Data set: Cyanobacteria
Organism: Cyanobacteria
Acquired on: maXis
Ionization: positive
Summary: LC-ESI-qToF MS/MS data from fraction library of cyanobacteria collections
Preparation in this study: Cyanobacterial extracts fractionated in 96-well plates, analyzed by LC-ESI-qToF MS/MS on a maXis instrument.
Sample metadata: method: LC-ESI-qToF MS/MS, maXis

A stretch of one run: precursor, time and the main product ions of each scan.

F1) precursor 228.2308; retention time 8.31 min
95.0855;9.1, 130.9632;6.4, 159.9645;5.9, 163.9336;12.8, 181.9624;7.7, 185.9686;9.2, 204.1267;7.8, 208.1388;7.4, 210.1162;10.6, 210.2275;13.3,
212.1436;18.3, 214.9183;8.8, 228.2302;100.0

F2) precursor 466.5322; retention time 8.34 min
105.0661;6.6, 158.9642;8.0, 169.0235;6.6, 216.9159;6.4, 223.1215;8.0, 223.8744;8.1, 226.0686;7.6, 251.8774;5.9, 327.1554;5.9, 366.4217;6.3,
382.8672;6.4, 384.1651;8.0, 390.3341;7.1, 399.2440;6.4, 421.1638;7.3, 429.0306;7.3, 441.4206;8.6, 441.5125;7.0, 464.5660;9.3, 464.9737;8.5,
466.5321;100.0

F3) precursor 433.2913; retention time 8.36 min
118.9474;6.3, 158.9699;9.1, 211.1673;6.3, 226.9483;17.2, 251.1572;10.0, 252.1644;7.1, 287.0399;6.8, 303.1425;6.1, 313.2968;5.3, 317.1912;5.3,
320.8718;6.5, 323.2643;5.7, 371.6823;6.3, 381.2234;5.9, 382.9365;6.0, 396.2779;5.9, 415.2829;8.8, 416.2853;5.7, 430.2533;9.7, 430.4368;5.5,
431.3829;5.6, 433.2916;100.0

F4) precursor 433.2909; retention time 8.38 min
121.0733;3.4, 123.0723;2.6, 150.1091;2.7, 158.9638;6.2, 161.0232;3.6, 181.0797;3.6, 214.9908;3.1, 226.9505;18.4, 229.0255;3.1, 252.1698;2.7,
296.9127;2.6, 301.2360;2.9, 302.1763;3.5, 307.6747;3.7, 312.2969;2.9, 373.8380;4.0, 381.3062;5.2, 389.7986;3.3, 395.2918;3.4, 415.2792;7.1,
429.6854;2.7, 433.2897;100.0

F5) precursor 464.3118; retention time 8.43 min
181.1015;5.9, 268.1734;7.2, 308.1852;7.0, 345.2369;5.8, 345.8881;8.3, 349.2054;6.7, 377.2407;6.9, 394.2253;7.8, 399.7809;5.9, 424.1836;5.5,
433.7225;6.9, 443.3130;6.1, 462.3548;5.5, 464.3103;100.0

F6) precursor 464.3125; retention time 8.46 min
152.9861;7.3, 161.1372;8.2, 162.1342;7.3, 166.0787;8.2, 167.1089;7.2, 189.0813;9.6, 242.2799;7.5, 243.9364;6.9, 262.9192;7.0, 263.8754;6.3,
343.1839;7.0, 345.2334;6.6, 367.0696;6.8, 386.2199;6.5, 388.2723;7.2, 394.8694;6.3, 396.2074;6.3, 424.7332;7.0, 441.2161;7.5, 443.3718;9.5,
462.3027;19.6, 464.3141;100.0

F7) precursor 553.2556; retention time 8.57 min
132.9870;7.6, 168.0624;7.0, 203.1016;7.3, 234.0964;7.0, 402.2687;8.1, 418.8800;8.2, 420.1764;8.6, 428.1411;7.3, 431.2933;6.4, 441.4382;8.1,
442.2833;7.0, 442.8193;6.7, 445.8233;7.0, 462.3855;6.5, 462.8264;7.0, 488.8441;6.5, 495.2504;9.5, 506.8026;7.0, 526.9794;6.7, 551.3589;10.1,
551.5021;7.3, 553.2567;100.0

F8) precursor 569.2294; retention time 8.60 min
60.9669;6.7, 158.9589;9.6, 195.0889;5.3, 226.9534;8.4, 236.0916;6.6, 288.9146;5.2, 294.9291;5.3, 313.2122;7.5, 345.2401;5.2, 351.2014;5.5,
355.8080;5.2, 362.9308;6.9, 433.0672;6.7, 461.7680;6.4, 463.2747;6.3, 467.5429;5.2, 513.9912;5.3, 522.6416;6.3, 528.3038;5.2, 529.2787;5.4,
566.8153;5.4, 569.2309;100.0

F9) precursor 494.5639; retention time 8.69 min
95.0852;6.3, 133.0805;4.6, 155.1051;5.3, 169.0927;5.7, 184.8892;3.9, 209.0349;6.0, 226.9488;5.6, 235.1105;4.0, 242.2814;5.9, 257.1283;5.7,
261.2137;5.6, 272.3116;6.5, 288.9174;4.7, 313.2660;5.4, 357.8942;4.5, 407.8228;4.4, 424.8941;4.6, 427.3651;4.3, 445.1784;4.2, 447.0996;4.4,
453.3373;4.5, 494.5644;100.0

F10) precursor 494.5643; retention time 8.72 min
125.0564;4.9, 220.9288;6.9, 226.9500;12.1, 242.2848;6.9, 244.9156;5.5, 270.3138;4.2, 288.9215;12.2, 298.9946;7.1, 325.0914;5.2, 331.2064;5.3,
339.8983;6.4, 356.2285;5.7, 358.9610;5.2, 385.2378;6.1, 413.2717;5.2, 425.9062;5.1, 433.1995;5.1, 455.7227;5.7, 494.5625;100.0

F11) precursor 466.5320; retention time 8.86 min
135.0510;4.4, 153.0768;5.1, 210.9937;3.8, 215.0374;4.8, 245.0343;4.2, 284.1068;4.6, 291.1685;4.5, 300.0314;4.5, 324.0443;3.9, 325.8383;3.9,
331.9348;4.8, 381.1933;4.2, 382.1304;3.7, 386.2423;4.2, 387.1465;4.2, 434.1859;3.7, 445.0109;3.8, 463.3094;5.0, 464.2781;9.7, 464.3546;4.3,
464.5090;4.0, 466.5322;100.0

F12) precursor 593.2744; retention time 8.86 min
189.0972;6.8, 197.0900;7.6, 264.1269;7.0, 295.0703;7.1, 312.2652;9.6, 431.1787;9.8, 447.2180;7.3, 449.2448;7.9, 461.2206;11.5, 492.2396;7.6,
505.2161;13.2, 509.7893;7.9, 515.2534;7.3, 526.3699;7.0, 533.2501;29.7, 534.2543;8.5, 535.2510;8.1, 548.1817;7.3, 565.2789;8.5, 575.2560;7.6,
591.4236;11.0, 593.2693;100.0

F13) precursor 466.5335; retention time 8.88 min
95.0853;3.2, 137.0593;3.2, 214.1190;3.3, 214.2180;3.1, 227.0267;2.9, 243.2772;3.4, 248.8754;4.6, 265.9675;3.3, 335.8628;3.5, 343.1314;3.6,
353.0948;3.2, 367.0611;3.1, 370.9073;3.8, 378.6794;3.3, 382.3056;3.6, 404.8142;3.1, 419.2207;4.0, 447.2517;3.0, 460.1993;3.3, 462.5208;3.4,
464.2798;10.9, 466.5321;100.0

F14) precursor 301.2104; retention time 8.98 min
142.1223;6.4, 155.0807;6.3, 159.1346;7.1, 174.1561;5.3, 239.2369;8.6, 256.7142;6.4, 257.2508;10.0, 258.2459;12.4, 259.2538;10.7, 265.1667;7.1,
276.2547;6.3, 278.8212;7.3, 279.1370;6.1, 299.1186;7.1, 299.2704;6.6, 299.3081;6.9, 301.2099;100.0

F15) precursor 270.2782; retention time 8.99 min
95.0815;4.4, 97.1048;7.0, 117.0642;5.5, 169.1941;5.1, 170.0473;4.2, 174.9010;5.7, 186.8897;6.6, 191.1778;6.3, 199.8634;4.9, 223.8532;4.2,
270.2793;100.0

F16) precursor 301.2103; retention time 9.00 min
95.0833;5.4, 111.0783;5.7, 117.0705;5.1, 121.9575;4.6, 159.1344;5.4, 165.1305;5.7, 172.0981;6.1, 180.1835;5.6, 239.2296;7.2, 240.2385;18.2,
241.2442;6.5, 257.2467;28.3, 258.2498;63.9, 258.2917;5.6, 259.2519;13.3, 276.2588;17.1, 276.2907;4.8, 298.2757;4.9, 298.3170;6.5, 299.1116;5.4,
299.2935;6.2, 301.2109;100.0

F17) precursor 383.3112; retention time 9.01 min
165.0896;7.5, 190.1305;6.4, 208.9517;6.5, 211.1470;6.6, 219.8596;7.5, 242.2383;6.6, 244.1441;6.2, 270.2466;6.2, 277.0853;6.5, 294.1445;7.3,
295.1919;17.2, 299.2287;7.5, 313.2032;26.3, 315.2054;7.1, 331.2130;23.1, 333.2525;6.5, 338.2416;6.7, 339.2930;6.7, 359.2114;6.4, 380.2845;7.1,
381.3915;6.2, 383.3114;100.0

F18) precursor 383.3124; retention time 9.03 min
121.0994;6.8, 162.0627;6.2, 185.0625;5.4, 256.1463;7.8, 257.1411;4.9, 295.1891;24.1, 296.1982;10.9, 297.2073;4.9, 299.1837;5.1, 301.2045;6.0,
311.1895;5.1, 313.2036;18.0, 314.2084;17.0, 321.1983;5.3, 331.2173;20.3, 340.2576;5.3, 344.2860;5.5, 355.0982;7.7, 363.2952;5.4, 367.3410;4.9,
381.2950;4.9, 383.3094;100.0

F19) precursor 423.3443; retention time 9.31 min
169.1012;6.3, 220.9400;15.0, 237.1117;7.8, 240.9120;7.5, 249.1746;7.6, 250.1590;8.8, 259.0096;7.6, 265.1219;8.1, 270.0970;6.7, 288.9234;19.3,
295.1960;12.7, 296.1972;7.6, 313.1999;13.0, 325.0961;6.6, 329.1965;7.8, 330.1723;6.9, 370.8013;7.9, 371.8099;8.5, 377.2218;6.7, 407.3705;6.9,
421.2214;6.6, 423.3461;100.0

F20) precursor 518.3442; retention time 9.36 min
148.0386;10.9, 170.0675;9.4, 208.0582;12.1, 221.0639;17.9, 242.9203;10.3, 250.0704;10.9, 276.0828;29.8, 277.0831;14.2, 315.1877;9.0, 333.2839;10.7,
369.0122;10.9, 390.8484;9.2, 437.0565;12.7, 486.3196;10.1, 491.1995;12.7, 499.2520;11.5, 499.7457;10.9, 500.3251;15.4, 501.3149;9.0, 515.8380;10.5,
516.3571;17.9, 518.3431;100.0

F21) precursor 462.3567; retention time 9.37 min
133.0829;30.8, 140.0700;39.1, 168.0676;100.0, 206.1931;38.4, 207.0056;32.3, 228.9019;27.1, 342.3023;34.6, 347.2027;41.4, 349.1637;45.1, 363.3183;33.1,
419.3592;45.1, 425.2861;27.8, 431.1076;45.1, 444.3267;33.1, 447.2390;34.6, 460.3018;43.6, 460.7844;48.9

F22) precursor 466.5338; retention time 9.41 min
132.9661;2.7, 133.0992;2.4, 158.9665;3.5, 214.2533;2.7, 242.2804;5.1, 275.0717;2.4, 279.1604;2.8, 330.9063;2.2, 379.2379;2.7, 382.3251;2.4,
432.0824;2.3, 441.2282;2.6, 445.3686;2.3, 458.8305;2.4, 461.1784;3.2, 462.3332;2.4, 464.5056;2.9, 466.5332;100.0

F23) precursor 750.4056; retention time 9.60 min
226.9487;13.8, 285.9891;8.8, 294.2099;8.8, 335.0650;10.3, 342.9366;10.7, 441.3119;9.8, 451.3068;9.6, 463.3010;9.0, 467.5348;11.1, 616.8135;9.0,
631.4223;9.8, 653.3431;10.3, 654.3229;14.2, 657.3354;10.0, 693.3450;15.7, 694.3492;15.3, 695.3532;15.5, 709.3804;100.0, 710.3846;73.6, 711.3760;69.9,
712.3789;36.4, 750.4121;22.4

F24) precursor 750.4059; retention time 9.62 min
158.9643;13.2, 226.9465;6.4, 270.9908;7.0, 279.1675;7.4, 335.1166;6.6, 409.2407;6.0, 451.3202;6.0, 491.3203;7.2, 511.3192;6.4, 631.4384;7.6,
680.7812;6.2, 693.3608;9.5, 697.4800;7.0, 709.3810;100.0, 709.9726;6.1, 710.3892;59.8, 711.3807;86.5, 712.3865;15.4, 713.3896;10.0, 735.4198;6.5,
746.5865;6.2, 750.4114;17.6

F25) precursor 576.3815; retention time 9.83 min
158.9654;11.1, 185.0932;6.7, 197.2248;8.2, 216.9190;8.7, 226.9476;7.8, 257.0976;7.6, 264.9793;6.7, 297.9916;7.9, 302.9633;8.6, 325.2828;7.1,
432.2239;7.6, 440.2639;8.9, 442.8683;7.3, 463.3061;7.8, 498.9070;7.6, 505.3444;12.0, 524.7612;8.1, 540.3641;7.9, 573.4008;10.6, 574.4077;11.6,
574.5817;8.1, 576.3868;100.0

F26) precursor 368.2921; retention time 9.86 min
127.1443;8.6, 131.0772;6.7, 133.1001;9.3, 145.1016;11.8, 150.1315;7.5, 153.0107;6.4, 159.1202;6.1, 179.1743;6.2, 181.1874;6.4, 199.0008;7.0,
213.1683;6.7, 220.9476;7.5, 241.0540;7.3, 252.8956;7.0, 254.8778;6.2, 297.0952;7.3, 312.2415;8.9, 327.2527;7.2, 348.2095;7.7, 350.2628;7.3,
365.1465;8.9, 368.2931;100.0

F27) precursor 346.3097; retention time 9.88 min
93.0528;3.9, 94.0597;4.8, 108.0780;10.6, 122.0568;3.5, 138.0892;4.8, 276.2023;4.2, 277.1392;4.5, 303.0740;5.2, 303.2334;3.6, 323.0930;4.1,
344.2173;3.5, 346.3100;100.0

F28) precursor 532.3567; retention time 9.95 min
115.1230;8.6, 216.9237;5.4, 226.9470;18.1, 254.1383;7.4, 362.9233;5.6, 382.8305;6.9, 407.2881;6.6, 426.7849;8.2, 441.8123;8.2, 461.3478;7.4,
466.7846;6.8, 477.9409;6.6, 487.1443;8.5, 489.3830;6.8, 489.8058;6.9, 500.1989;5.9, 508.8407;6.5, 516.2080;6.3, 521.8535;5.9, 529.3372;8.5,
529.5382;5.7, 532.3565;100.0

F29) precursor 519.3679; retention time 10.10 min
133.0834;24.4, 243.9397;32.1, 270.3112;23.3, 275.0629;28.0, 276.8378;24.4, 289.1184;23.8, 307.2917;30.1, 315.8500;22.3, 318.8852;18.1, 422.7096;27.5,
436.8791;21.2, 441.3293;20.7, 457.8001;19.7, 494.8163;23.3, 505.5486;21.8, 516.5408;43.0, 517.2376;21.2, 517.3663;44.6, 519.3615;100.0

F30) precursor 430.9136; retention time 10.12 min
90.9753;7.3, 135.0558;7.9, 144.9767;6.3, 158.9634;33.0, 166.0937;7.1, 226.9495;100.0, 227.9566;11.8, 228.9502;7.0, 292.9272;7.1, 293.2032;6.8,
311.3059;7.6, 313.0819;7.3, 313.3425;6.3, 320.8671;6.3, 362.9293;12.2, 374.8354;10.1, 388.7933;7.3, 399.3068;6.3, 406.2172;6.7, 428.2246;11.6,
428.7206;6.3, 429.2973;13.6

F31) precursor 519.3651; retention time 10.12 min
182.8868;16.4, 186.9494;26.3, 208.0752;19.7, 216.9242;21.1, 241.1430;16.4, 244.1256;17.4, 270.2888;18.3, 270.3124;32.4, 277.1716;25.3, 291.1415;30.1,
338.2478;24.4, 359.8139;19.3, 441.3463;21.1, 450.8327;20.7, 451.3485;20.2, 474.4108;16.9, 476.3724;23.0, 477.1857;16.0, 516.3616;23.9, 517.3144;20.2,
517.3610;35.7, 519.3639;100.0

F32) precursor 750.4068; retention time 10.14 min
693.3499;4.6, 709.3769;100.0, 710.3812;44.2, 711.3753;48.9, 712.3765;18.9, 713.3768;4.0, 750.4087;8.6

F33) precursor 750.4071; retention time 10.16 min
693.3451;3.1, 709.3773;100.0, 710.3807;50.4, 711.3780;54.9, 712.3826;17.8, 713.3856;3.4, 750.4051;6.3

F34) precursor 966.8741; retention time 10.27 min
226.9550;18.4, 263.0152;8.4, 270.9733;7.8, 303.1560;9.4, 308.8976;9.5, 362.9112;7.6, 367.0189;9.4, 413.2794;7.4, 430.9214;8.1, 456.8405;8.1,
494.5627;100.0, 495.2975;25.9, 495.5605;24.4, 496.2942;12.6, 497.2879;10.0, 624.8460;8.2, 690.8383;7.1, 765.8936;7.4, 787.8284;7.8, 866.7226;7.9,
916.9143;8.2, 966.8624;15.2

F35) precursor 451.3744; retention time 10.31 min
161.0057;6.0, 170.9956;5.8, 246.8545;6.0, 259.1660;6.3, 262.0257;6.4, 301.1776;6.1, 318.8633;7.2, 341.1659;5.8, 379.3115;9.0, 384.1686;6.9,
413.2720;6.6, 414.9937;6.9, 449.2708;6.0, 451.3770;100.0

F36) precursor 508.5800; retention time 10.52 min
97.1007;9.9, 146.9073;6.5, 220.9350;11.2, 226.9501;7.5, 230.9178;7.3, 238.9133;7.7, 245.8980;8.2, 294.9402;7.0, 306.8857;6.8, 341.2056;7.9,
346.3908;7.0, 346.7873;8.6, 439.1392;7.5, 460.1575;7.9, 466.4970;7.9, 471.7867;7.5, 482.7573;8.7, 487.7908;7.3, 489.8018;7.9, 506.2628;6.5,
506.5720;13.4, 508.5786;100.0

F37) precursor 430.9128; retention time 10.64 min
135.0516;4.8, 158.9644;20.0, 204.8614;4.1, 226.9520;100.0, 227.0426;7.3, 227.9548;4.7, 228.9615;4.7, 252.8738;4.9, 287.1590;4.9, 288.1312;4.1,
294.9396;4.5, 320.8693;7.6, 321.1214;6.3, 324.8667;5.2, 362.9248;7.4, 383.7874;5.5, 393.3171;4.4, 395.0638;5.7, 428.3055;4.2, 428.4337;4.8,
428.7263;5.4, 429.2211;7.1

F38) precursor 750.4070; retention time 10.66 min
693.3480;3.3, 709.3817;100.0, 710.3855;40.0, 711.3821;44.9, 712.3848;16.8, 713.3821;4.0, 750.4072;5.9

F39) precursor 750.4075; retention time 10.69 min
693.3508;4.9, 709.3800;100.0, 710.3837;47.0, 711.3811;47.4, 712.3805;19.3, 713.3849;3.5, 750.4098;5.6

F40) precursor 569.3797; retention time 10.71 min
158.9623;27.2, 159.9774;12.4, 178.9892;7.0, 219.1470;7.4, 226.9506;46.0, 228.9509;9.1, 235.1397;7.7, 294.9419;8.8, 298.9096;7.6, 362.9261;64.7,
363.9254;15.9, 365.9306;7.7, 366.9022;7.1, 409.4783;7.6, 430.9140;64.0, 489.7906;7.4, 498.8979;9.2, 499.9114;8.2, 510.5598;7.9, 523.5625;6.8,
567.6084;7.4, 569.3792;100.0

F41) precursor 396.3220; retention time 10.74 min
158.9621;6.2, 184.8923;3.5, 215.0989;3.0, 225.0877;2.8, 226.9496;3.2, 259.9066;3.3, 392.8700;3.9, 394.3451;12.4, 396.3224;100.0

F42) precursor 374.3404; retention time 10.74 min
72.0658;6.9, 93.0545;7.1, 94.0595;6.8, 108.0799;39.0, 109.0861;6.2, 110.0821;8.8, 177.1111;6.2, 182.0508;5.3, 199.9816;6.2, 205.1144;6.9,
226.9520;5.7, 238.9082;7.1, 260.8702;5.2, 261.8999;8.4, 306.8864;6.3, 307.2352;6.0, 315.8775;6.8, 372.1622;8.0, 374.3403;100.0

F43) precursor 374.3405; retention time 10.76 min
93.0542;5.6, 108.0785;15.5, 108.0984;4.5, 159.9661;4.9, 206.9591;4.3, 238.9034;6.7, 250.8882;4.7, 255.2259;4.8, 262.8887;4.6, 264.1261;4.7,
372.1698;4.9, 374.3387;100.0

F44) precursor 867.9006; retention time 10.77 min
107.9743;4.4, 158.9618;7.1, 200.9446;4.4, 226.9509;14.2, 252.8715;7.3, 294.9467;4.4, 320.8549;7.6, 321.8471;4.4, 354.7937;4.9, 365.3155;4.6,
420.8062;4.7, 430.9081;11.0, 460.5139;6.1, 480.8426;5.2, 494.5610;100.0, 495.5674;49.0, 496.5709;9.3, 525.8205;4.9, 556.7929;4.7, 566.8905;8.8,
641.4214;4.9, 865.6113;5.7

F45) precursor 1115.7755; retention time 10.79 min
123.9302;5.2, 158.9559;5.6, 159.0262;5.4, 199.1150;5.7, 226.9496;13.2, 247.0507;5.8, 298.8598;5.3, 307.9080;5.7, 362.9232;16.0, 363.9287;5.2,
378.9149;7.0, 404.8534;6.3, 569.2711;6.1, 569.3768;100.0, 569.8506;5.4, 570.3777;29.0, 653.4552;5.9, 717.4663;5.3, 779.2585;6.5, 862.6304;5.6,
999.2897;5.3, 1090.1455;5.8

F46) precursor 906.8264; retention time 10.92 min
158.9608;15.9, 226.9498;100.0, 283.2686;8.2, 292.9540;8.2, 306.9139;10.3, 362.9228;14.0, 438.4973;15.7, 439.4980;12.4, 441.2976;12.8, 487.3651;54.7,
488.3676;17.8, 494.5639;13.5, 498.9228;15.6, 564.2634;8.4, 564.7415;8.7, 566.8840;9.4, 578.2781;8.4, 634.8752;29.0, 635.8803;14.3, 770.8469;13.6,
843.4483;9.6, 902.8875;14.3

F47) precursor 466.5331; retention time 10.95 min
134.0931;2.5, 158.9559;3.1, 214.2125;3.3, 224.1386;2.7, 237.1068;2.7, 242.2926;3.3, 243.2839;3.1, 284.8189;3.1, 288.8303;2.8, 308.2040;6.5,
309.2377;2.8, 310.2045;2.8, 321.2366;3.8, 322.2538;3.3, 328.8024;3.6, 362.9283;3.1, 371.3719;3.7, 418.0526;2.9, 419.3192;2.6, 420.3323;4.3,
459.3977;2.7, 466.5336;100.0

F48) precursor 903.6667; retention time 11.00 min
158.9618;15.1, 209.0264;6.1, 226.9496;49.3, 244.2559;6.1, 265.1143;6.9, 362.9213;14.0, 367.2363;6.8, 430.9181;10.9, 438.4959;8.2, 441.2960;100.0,
442.2997;34.9, 443.3000;10.9, 482.3314;10.2, 483.3119;6.7, 498.8975;13.4, 525.3883;6.2, 611.7752;6.5, 629.0523;6.6, 634.8699;8.7, 702.8557;20.0,
766.7697;6.1, 770.8455;15.6

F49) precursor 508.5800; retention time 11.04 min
184.8917;4.9, 210.1239;5.7, 218.9098;5.4, 226.2531;4.8, 226.9452;5.3, 242.2873;5.3, 254.2921;4.5, 256.2733;6.8, 256.3003;4.5, 270.3132;4.7,
324.8718;4.7, 393.3107;4.6, 395.3501;7.2, 439.2887;6.4, 441.2933;22.4, 441.4648;4.5, 442.3026;7.7, 456.8355;4.6, 465.3900;8.8, 484.2314;4.6,
506.4664;9.7, 508.5760;100.0

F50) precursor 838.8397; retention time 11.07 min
158.9598;12.1, 159.9666;6.0, 185.0871;5.9, 200.9593;5.8, 226.9493;100.0, 227.9532;9.3, 362.9266;14.4, 376.9307;5.5, 405.1908;7.2, 421.3426;5.8,
430.9082;11.5, 441.2850;7.8, 498.8997;8.1, 566.8840;25.4, 578.9583;5.8, 634.8781;12.0, 635.8956;8.0, 702.8635;20.1, 703.8633;6.7, 764.8645;5.8,
816.5730;6.2, 832.8920;5.6

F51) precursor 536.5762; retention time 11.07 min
200.8662;8.0, 200.9509;6.9, 226.9578;7.5, 270.3112;10.1, 284.2979;14.4, 285.2928;8.4, 298.3067;6.9, 312.7649;10.0, 315.1454;7.5, 366.9010;7.1,
434.8872;8.0, 441.2980;14.8, 453.7830;13.9, 455.3107;7.8, 471.7950;8.7, 488.7720;7.5, 489.8199;7.8, 503.2984;8.2, 533.3570;8.9, 534.3826;9.4,
534.5537;15.3, 536.5752;100.0

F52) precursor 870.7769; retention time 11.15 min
226.9514;100.0, 243.9211;9.4, 317.1815;8.6, 362.9290;24.2, 370.8703;9.2, 395.3367;8.8, 430.9154;27.9, 438.5032;9.9, 441.3002;32.6, 451.3034;11.9,
480.5142;10.1, 494.5685;9.6, 502.4878;9.0, 537.5362;9.2, 566.8881;14.4, 572.4796;9.2, 634.8691;8.8, 699.8055;9.6, 702.8625;12.5, 718.7397;10.1,
760.4642;9.6, 770.5624;10.9

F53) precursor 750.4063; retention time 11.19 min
158.9614;5.8, 204.0307;7.3, 210.2468;5.7, 226.9530;5.6, 235.1304;5.7, 242.9341;5.7, 362.8539;5.6, 436.8801;5.6, 447.9061;7.3, 655.3021;6.2,
685.4294;5.4, 695.3322;6.0, 709.3830;100.0, 710.3864;49.1, 711.3840;58.9, 711.8370;6.2, 712.3869;39.2, 713.3867;7.1, 746.8453;16.8, 747.4989;7.7,
747.8539;7.7, 748.5583;10.5

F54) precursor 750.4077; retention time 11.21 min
158.9605;7.1, 180.9594;5.2, 221.0774;5.0, 226.9506;11.5, 262.1738;4.3, 294.9373;5.5, 311.9279;4.3, 388.8499;5.5, 494.5821;5.3, 565.7308;4.4,
577.6663;4.4, 653.3127;5.7, 693.3542;10.6, 696.3587;4.8, 709.3841;100.0, 710.3867;65.3, 711.3812;52.6, 712.3861;20.4, 713.3793;9.1, 746.8382;10.1,
747.8433;10.7, 750.4031;6.9

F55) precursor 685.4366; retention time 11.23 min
158.9627;8.7, 162.9383;9.0, 211.0343;7.9, 226.9501;14.3, 233.1161;7.4, 238.1051;7.8, 243.9546;11.0, 263.1124;8.7, 273.1108;7.2, 311.2935;7.9,
362.9267;10.8, 385.1750;7.4, 386.2466;10.8, 415.9508;7.4, 438.3977;7.6, 438.5019;7.4, 462.9835;7.8, 473.2368;7.6, 584.8449;7.2, 618.5046;7.4,
633.5740;7.8, 685.4334;100.0

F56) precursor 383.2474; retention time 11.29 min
91.9402;7.5, 100.9009;8.3, 146.9048;6.5, 148.9333;7.3, 149.0077;8.2, 158.9585;6.9, 161.0078;8.8, 165.0306;7.2, 175.0514;7.9, 177.0550;8.1,
179.0496;6.6, 248.1251;12.7, 259.1447;15.4, 261.1397;9.1, 289.2557;7.5, 315.2077;18.1, 341.9705;6.9, 342.2202;100.0, 343.2185;27.8, 344.2167;36.5,
345.2225;7.5, 367.3466;7.8

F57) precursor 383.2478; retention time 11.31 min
91.9365;10.5, 132.9636;9.7, 147.0233;8.5, 148.0289;7.3, 150.9981;8.0, 163.0323;7.8, 165.0308;7.1, 175.0350;9.2, 179.0445;8.6, 192.0676;8.3,
217.1073;8.5, 219.1107;7.5, 231.1136;7.8, 259.1435;7.6, 271.8786;7.5, 301.1772;8.6, 314.9829;8.1, 316.2128;8.8, 317.2070;12.0, 342.2192;100.0,
343.2220;19.7, 344.2185;35.4

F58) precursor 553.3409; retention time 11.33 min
158.9674;5.9, 210.1127;7.2, 232.2050;5.5, 254.2926;5.7, 291.2159;6.1, 296.1481;5.9, 352.9188;5.6, 441.2151;22.3, 442.2163;6.8, 442.2462;8.9,
452.4692;7.5, 465.1954;5.7, 482.2545;6.5, 485.3484;5.3, 497.2751;100.0, 498.2793;50.8, 516.2943;5.6, 539.3074;6.4, 550.6273;15.5, 551.3546;11.4,
551.6310;5.9, 553.3441;10.4

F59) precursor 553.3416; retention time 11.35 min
253.0535;3.7, 254.2888;3.0, 270.2796;3.0, 284.3252;3.2, 284.8168;3.0, 288.2790;3.7, 296.2582;4.0, 296.2959;3.4, 385.1421;5.3, 441.2156;12.9,
441.2988;3.6, 442.2209;4.7, 452.4894;5.9, 468.2492;4.0, 497.2777;100.0, 498.2817;33.3, 499.2904;6.3, 522.5917;3.8, 550.6209;5.4, 551.5931;3.7,
551.6302;5.5

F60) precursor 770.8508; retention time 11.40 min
111.0913;11.2, 147.1228;9.3, 158.9617;24.1, 226.9514;100.0, 227.9573;10.5, 294.9393;12.3, 338.2137;8.0, 362.9240;48.8, 430.9146;54.4, 431.9145;12.3,
478.7707;9.6, 480.3137;7.9, 495.4322;8.0, 497.4323;7.9, 498.9032;47.1, 499.9019;11.4, 545.4147;11.1, 566.8850;18.6, 568.8044;12.5, 634.8737;17.0,
706.6206;10.5, 767.6113;9.3

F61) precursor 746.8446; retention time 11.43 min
133.0005;9.2, 135.0027;7.7, 226.9514;27.4, 243.9331;8.5, 262.8738;7.7, 269.0998;9.2, 293.2411;9.0, 336.9353;9.2, 337.9275;9.4, 362.9218;20.6,
442.8854;8.5, 466.3219;9.5, 563.9952;8.7, 634.8730;8.0, 653.3203;13.1, 686.4473;10.0, 693.3415;15.0, 709.3809;100.0, 710.3831;20.6, 711.3699;19.0,
726.5878;9.2, 744.3951;8.0

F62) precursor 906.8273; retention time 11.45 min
158.9633;25.2, 226.9508;100.0, 294.9286;6.4, 306.9006;5.9, 362.9288;21.4, 430.9213;17.4, 472.9169;8.3, 498.9038;6.2, 501.2428;6.8, 503.2456;6.0,
521.2825;6.3, 522.6058;10.3, 566.8806;8.6, 634.8735;34.2, 658.7854;6.7, 702.8603;13.5, 708.6462;5.9, 718.7437;6.0, 770.8522;18.8, 838.8395;10.7,
860.9100;6.4, 906.8209;7.5

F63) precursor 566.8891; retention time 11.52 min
90.9750;7.0, 132.0468;9.1, 158.9614;31.0, 162.9963;6.8, 184.8836;9.1, 226.9491;69.4, 227.9518;7.4, 228.2273;7.1, 228.9510;10.5, 237.0123;6.7,
294.9418;15.9, 312.3227;7.3, 362.9237;100.0, 430.9114;55.9, 431.9063;12.5, 488.8015;7.0, 493.5391;7.0, 498.8921;15.2, 563.4278;7.8, 563.8604;8.4,
564.6149;25.0, 565.3455;7.3
